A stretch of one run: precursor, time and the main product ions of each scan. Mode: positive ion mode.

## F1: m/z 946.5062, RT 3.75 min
595.817:8.4
607.035:3.7
621.925:5.0
624.002:23.2
624.898:100.0
624.996:13.1
625.719:9.8
625.959:23.1
626.860:6.5
640.888:18.3
642.014:5.6
655.836:6.8
656.927:30.4
657.182:7.2
658.054:7.9
664.982:7.2
695.144:9.2
762.307:6.4
899.211:8.9
899.498:4.0
915.053:4.3
928.741:5.0

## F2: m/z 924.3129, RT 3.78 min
478.961:29.7
567.053:18.3
584.946:44.9
600.991:20.6
601.845:59.0
609.990:50.1
610.890:28.5
611.843:42.8
624.803:26.5
634.966:100.0
635.991:18.2
673.928:33.1
732.897:41.9
777.962:18.1
810.271:60.7
810.478:26.7
851.367:20.7
874.653:21.0
876.911:28.2
879.257:29.5
881.053:31.2
903.648:32.9

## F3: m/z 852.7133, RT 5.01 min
380.155:2.6
398.170:22.0
399.143:7.7
560.253:3.0
706.431:100.0
706.634:5.6
707.404:65.5
708.461:17.2
709.490:2.4
850.435:2.7
850.629:2.3

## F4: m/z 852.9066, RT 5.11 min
366.020:3.7
380.093:3.3
398.145:31.9
399.100:10.1
436.865:3.1
445.716:4.0
503.962:4.5
575.059:3.8
645.053:3.9
658.354:4.0
688.286:3.7
706.389:100.0
706.656:8.9
707.364:70.6
707.605:7.8
708.334:5.3
797.305:3.4
818.022:4.8
832.963:4.0
833.160:4.7
834.126:7.2
835.119:3.1

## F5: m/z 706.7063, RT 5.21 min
236.991:23.0
285.959:38.0
398.177:100.0
399.115:16.7
455.084:31.7
472.053:18.9
479.898:17.8
513.994:30.6
560.263:46.1
560.470:96.1
561.231:54.0
575.271:26.7
642.209:35.5
643.147:25.2
660.303:36.6
669.179:12.7
674.490:28.6
677.147:21.7
687.023:18.8
688.083:16.2
690.054:37.8
690.616:26.5

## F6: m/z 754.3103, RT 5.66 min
646.027:4.9
647.966:9.3
648.927:3.9
663.908:3.8
671.011:4.1
674.975:4.1
675.975:4.2
689.900:7.4
690.929:8.6
691.073:3.8
691.946:4.4
699.953:14.1
700.899:9.9
707.913:8.0
708.974:6.5
717.929:49.7
718.983:16.2
734.902:5.1
735.154:8.5
735.954:100.0
736.955:59.2
737.917:6.3

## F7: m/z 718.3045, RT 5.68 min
281.022:13.0
284.928:19.6
428.772:18.5
436.834:11.3
440.897:19.8
621.147:16.9
660.085:16.7
670.713:10.9
673.868:100.0
674.887:51.7
675.833:21.6
688.403:13.6
689.947:96.2
690.867:12.7
691.107:24.4
691.835:19.4
692.960:14.8
699.092:33.3
699.994:28.2
700.248:29.8
701.265:12.6
705.429:15.6

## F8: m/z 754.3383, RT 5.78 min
255.803:70.8
381.043:85.1
410.772:44.5
417.865:42.1
467.115:36.1
518.022:46.6
568.339:33.1
609.896:42.8
619.056:51.2
636.653:54.5
653.146:56.0
669.990:73.4
691.053:53.3
706.397:38.5
709.209:55.3
717.179:86.8
718.146:52.3
735.647:83.3
736.281:56.0
737.025:52.7
737.216:100.0
737.402:45.7

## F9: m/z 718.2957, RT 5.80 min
255.896:24.4
337.929:61.9
397.986:11.5
408.775:54.1
425.856:4.3
433.741:35.3
454.804:30.2
481.790:5.0
497.178:89.9
529.583:17.1
546.803:40.0
556.136:7.6
606.959:68.8
612.303:94.2
645.145:29.2
655.003:27.1
672.798:11.0
680.862:14.2
682.643:12.3
700.300:69.0
701.022:100.0

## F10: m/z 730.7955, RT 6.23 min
258.928:9.7
271.959:7.8
300.988:13.4
302.936:100.0
303.949:13.9
325.148:8.5
376.880:17.2
402.989:7.9
409.874:11.6
417.804:17.2
464.779:8.8
465.864:14.8
481.854:15.3
561.741:8.4
595.874:9.1
596.050:10.5
672.219:11.8
674.208:13.2
711.209:17.7
712.219:37.5
713.215:9.1
714.141:15.7

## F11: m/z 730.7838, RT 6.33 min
299.916:35.6
303.007:73.6
317.928:80.9
409.084:38.7
409.897:54.6
419.919:43.0
465.874:54.1
466.027:48.1
475.377:34.8
482.084:100.0
500.054:46.6
582.241:48.7
613.125:32.9
613.848:34.3
614.151:74.4
615.122:60.6
653.147:43.6
662.929:36.0
665.990:34.5
696.335:35.2
707.911:57.7
712.053:38.2

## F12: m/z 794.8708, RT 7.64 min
312.923:10.0
379.961:9.8
423.962:17.0
425.958:53.4
426.887:14.1
442.850:10.6
490.473:11.3
666.187:18.3
708.189:10.6
721.266:70.1
722.188:40.0
732.280:20.0
733.226:26.0
734.236:12.1
758.255:24.0
759.248:11.7
761.199:27.1
776.252:100.0
777.234:49.0
778.272:17.7
779.182:11.8
780.219:9.4

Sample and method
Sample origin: Fungi
Instrument: amaZon X
Preparation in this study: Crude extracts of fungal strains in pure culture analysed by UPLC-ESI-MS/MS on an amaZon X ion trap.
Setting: root endosphere isolate
Material: crude extract of pure fungal culture
Method: UPLC-ESI-MS/MS, amaZon X
Study: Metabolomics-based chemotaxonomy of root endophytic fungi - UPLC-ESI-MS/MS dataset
